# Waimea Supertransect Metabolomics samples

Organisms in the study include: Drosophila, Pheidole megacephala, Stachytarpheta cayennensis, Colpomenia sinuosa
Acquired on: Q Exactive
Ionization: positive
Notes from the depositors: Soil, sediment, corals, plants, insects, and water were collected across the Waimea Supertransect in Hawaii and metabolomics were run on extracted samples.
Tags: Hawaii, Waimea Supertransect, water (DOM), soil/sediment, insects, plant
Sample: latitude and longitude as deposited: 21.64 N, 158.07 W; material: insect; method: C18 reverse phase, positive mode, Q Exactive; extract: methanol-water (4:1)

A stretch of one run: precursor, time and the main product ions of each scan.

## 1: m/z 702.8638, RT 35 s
430.9143 6
362.9261 20
294.9391 4
226.9515 100
158.9642 44
90.9772 38

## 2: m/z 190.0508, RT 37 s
190.0508 100
131.0339 2
130.9774 35
85.0290 4

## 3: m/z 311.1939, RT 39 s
180.0999 15
174.1126 100
168.0690 3
154.0840 5
94.0657 13

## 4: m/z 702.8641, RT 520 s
362.9261 19
308.3504 3
294.9406 6
226.9516 100
158.9642 47
90.9772 37

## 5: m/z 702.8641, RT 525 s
430.9151 3
362.9269 18
308.3666 3
294.9392 5
226.9515 100
158.9642 48
90.9772 33

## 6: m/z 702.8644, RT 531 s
430.9137 4
362.9254 17
294.9399 5
226.9516 100
158.9642 46
90.9772 36

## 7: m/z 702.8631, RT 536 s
430.9122 5
362.9264 18
294.9395 4
226.9516 100
158.9642 50
90.9772 43

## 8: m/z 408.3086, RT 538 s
404.1607 5
266.1728 29
250.1777 100
248.1624 10
236.1626 8
221.1750 25
206.1519 15
206.1159 6
192.1361 14
178.1199 22
172.9047 3
164.1055 17
150.0895 14
137.0815 4
136.0737 13
124.8289 3
122.0582 4
108.0424 12
95.0347 4
94.0267 37
81.0191 88

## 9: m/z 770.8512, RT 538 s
430.9151 10
362.9265 17
294.9392 4
226.9515 100
158.9641 50
90.9771 36

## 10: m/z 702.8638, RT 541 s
430.9149 5
362.9258 19
294.9389 5
226.9516 100
158.9642 55
90.9772 41

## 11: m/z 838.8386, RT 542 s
430.9138 18
362.9262 24
308.3689 4
226.9515 100
158.9641 48
90.9771 30

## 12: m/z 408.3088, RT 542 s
406.2903 6
308.3658 4
267.0985 5
266.1728 28
250.2012 7
250.1777 100
248.1627 13
236.1627 7
221.1750 27
220.1682 5
206.1519 11
192.1367 15
178.1207 13
164.1048 15
150.0890 14
136.0734 10
122.0581 7
112.0889 4
108.0424 11
94.0269 40
81.0192 95
77.0969 6

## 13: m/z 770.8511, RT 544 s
430.9105 10
362.9260 20
308.3803 4
294.9415 3
226.9515 100
158.9642 50
90.9771 32

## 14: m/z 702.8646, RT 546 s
430.9139 4
362.9267 17
294.9391 5
226.9516 100
158.9642 50
90.9772 41

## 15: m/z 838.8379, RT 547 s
430.9132 18
362.9265 25
294.9410 3
226.9515 100
158.9641 42
90.9772 29

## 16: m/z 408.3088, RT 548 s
308.3802 5
266.1730 24
250.1781 100
248.1634 13
236.1618 11
221.1747 32
220.1684 8
206.1524 13
192.1368 11
178.1203 27
164.1051 22
150.0896 17
136.0742 10
123.0663 5
108.0428 8
95.0347 5
94.0270 42
81.0192 96
77.0957 5
76.8939 4

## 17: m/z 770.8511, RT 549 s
430.9140 10
362.9265 15
226.9516 100
158.9642 45
90.9772 38

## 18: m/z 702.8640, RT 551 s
430.9177 5
362.9264 19
294.9388 5
226.9516 100
158.9643 54
90.9772 40

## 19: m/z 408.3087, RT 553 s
266.1725 19
250.1780 84
248.1618 8
236.1632 9
221.1750 27
220.1674 5
206.1517 16
192.1363 12
178.1204 20
164.1044 20
150.0887 16
139.1846 3
137.0811 4
136.0734 15
122.0580 7
108.0426 11
94.0270 37
91.9523 3
81.0192 100

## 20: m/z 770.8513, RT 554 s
430.9131 10
362.9261 21
294.9394 4
226.9515 100
158.9642 50
90.9772 35

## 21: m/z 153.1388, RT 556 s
153.1387 100
140.9753 1
135.9703 2
118.9675 1
117.9600 4
112.0873 1
112.0184 3
101.0121 1
100.0143 1
98.0077 3
89.0026 12
88.0046 1
79.9974 1

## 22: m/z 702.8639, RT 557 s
430.9130 5
362.9263 17
294.9385 5
226.9517 100
158.9642 45
90.9772 37

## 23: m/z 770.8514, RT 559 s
430.9144 13
362.9265 21
226.9516 100
158.9642 52
90.9772 42

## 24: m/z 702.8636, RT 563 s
430.9136 5
362.9265 19
294.9397 4
226.9516 100
158.9641 46
90.9772 37

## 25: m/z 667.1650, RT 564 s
463.2020 37
395.2155 15
327.2271 100
226.9511 17
171.0147 6
158.9641 13
155.0196 4
153.0032 4
90.9772 25

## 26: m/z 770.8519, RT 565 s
430.9134 8
362.9262 21
294.9392 5
226.9516 100
158.9641 44
90.9772 36

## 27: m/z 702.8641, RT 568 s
430.9153 6
362.9263 19
294.9395 4
226.9516 100
158.9642 50
90.9772 39

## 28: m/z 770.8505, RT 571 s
430.9131 8
362.9265 19
294.9389 3
226.9516 100
158.9643 47
90.9772 34

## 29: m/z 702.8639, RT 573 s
430.9142 5
362.9264 21
294.9384 5
226.9516 100
158.9642 52
90.9772 41

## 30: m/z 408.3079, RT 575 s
362.3368 8
266.1735 16
250.1777 100
248.1624 8
221.1751 22
206.1529 16
192.1366 11
178.1204 6
164.1048 16
150.0897 16
139.9445 7
136.0735 22
108.0422 12
97.0890 6
94.0269 36
81.0191 77
78.9707 5
77.0976 7

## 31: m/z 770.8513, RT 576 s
430.9135 6
362.9262 18
226.9515 100
158.9642 50
90.9772 38

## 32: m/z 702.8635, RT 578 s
430.9137 4
362.9264 18
294.9392 4
226.9516 100
158.9642 52
90.9772 41

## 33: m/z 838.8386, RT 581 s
430.9139 17
362.9262 24
294.9385 4
226.9515 100
158.9642 46
90.9772 30

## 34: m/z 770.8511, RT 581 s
430.9141 9
362.9260 19
226.9515 100
158.9642 42
90.9772 35

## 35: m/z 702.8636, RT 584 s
430.9133 4
362.9261 19
294.9387 4
226.9516 100
158.9642 52
90.9772 39

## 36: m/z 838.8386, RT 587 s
430.9138 17
362.9263 24
294.9391 5
226.9516 100
158.9642 43
90.9772 31

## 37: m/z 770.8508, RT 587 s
430.9131 9
362.9261 20
294.9375 3
226.9515 100
158.9642 48
90.9772 37

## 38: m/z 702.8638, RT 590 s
430.9147 5
362.9263 16
294.9384 4
226.9516 100
158.9642 52
90.9772 40

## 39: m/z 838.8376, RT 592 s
430.9146 18
362.9264 23
294.9393 4
226.9515 100
158.9642 42
90.9772 31

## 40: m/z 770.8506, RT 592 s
430.9145 8
362.9264 17
294.9388 3
226.9515 100
158.9642 49
90.9772 36

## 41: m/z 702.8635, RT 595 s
430.9145 4
362.9263 18
294.9394 4
226.9515 100
158.9642 48
90.9772 37

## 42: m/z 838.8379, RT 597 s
430.9133 17
362.9262 19
294.9391 4
226.9516 100
158.9642 45
90.9772 28

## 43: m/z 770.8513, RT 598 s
430.9140 9
362.9261 19
294.9382 4
226.9516 100
158.9642 44
90.9772 37

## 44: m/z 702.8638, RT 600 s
430.9135 5
362.9263 17
294.9389 4
226.9516 100
158.9642 52
90.9772 40

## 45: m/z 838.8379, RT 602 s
430.9139 17
362.9262 24
294.9375 4
226.9515 100
158.9642 46
90.9772 29

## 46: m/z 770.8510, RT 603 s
430.9133 9
362.9263 20
294.9391 3
226.9516 100
158.9642 48
90.9772 36

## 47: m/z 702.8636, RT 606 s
430.9148 4
362.9262 19
294.9385 4
226.9516 100
158.9642 46
90.9772 37

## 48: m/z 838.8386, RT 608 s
430.9139 15
362.9265 21
294.9398 4
226.9516 100
158.9642 42
90.9772 26

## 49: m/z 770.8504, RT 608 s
430.9142 9
362.9263 22
294.9378 3
226.9516 100
158.9642 50
90.9772 35

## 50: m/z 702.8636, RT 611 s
430.9135 5
362.9265 18
294.9387 4
226.9516 100
158.9642 48
90.9772 38

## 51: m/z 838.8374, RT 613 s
430.9140 15
362.9264 24
294.9382 3
226.9516 100
158.9642 47
90.9772 29

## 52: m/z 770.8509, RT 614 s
430.9141 10
362.9265 21
294.9386 4
226.9517 100
158.9642 47
90.9772 37

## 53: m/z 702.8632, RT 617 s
430.9144 5
362.9263 18
294.9391 4
226.9515 100
158.9641 49
90.9772 36

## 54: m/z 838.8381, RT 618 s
430.9137 19
362.9261 23
294.9389 5
226.9515 100
158.9642 46
90.9772 30

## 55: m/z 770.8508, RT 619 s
430.9136 9
362.9263 19
294.9382 3
226.9516 100
158.9642 43
90.9772 36

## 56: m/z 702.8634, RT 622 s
430.9139 4
362.9262 19
294.9390 5
226.9515 100
158.9642 51
90.9772 38

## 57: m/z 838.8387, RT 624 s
430.9137 15
362.9265 21
294.9389 4
226.9515 100
158.9641 39
90.9772 29

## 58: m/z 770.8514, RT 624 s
430.9140 10
362.9265 19
294.9389 4
226.9516 100
158.9642 49
90.9772 36

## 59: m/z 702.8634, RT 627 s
430.9143 5
362.9263 19
294.9384 4
226.9516 100
158.9641 52
90.9772 39

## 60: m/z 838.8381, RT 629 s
430.9135 20
362.9259 23
294.9388 3
226.9514 100
158.9641 44
90.9772 31
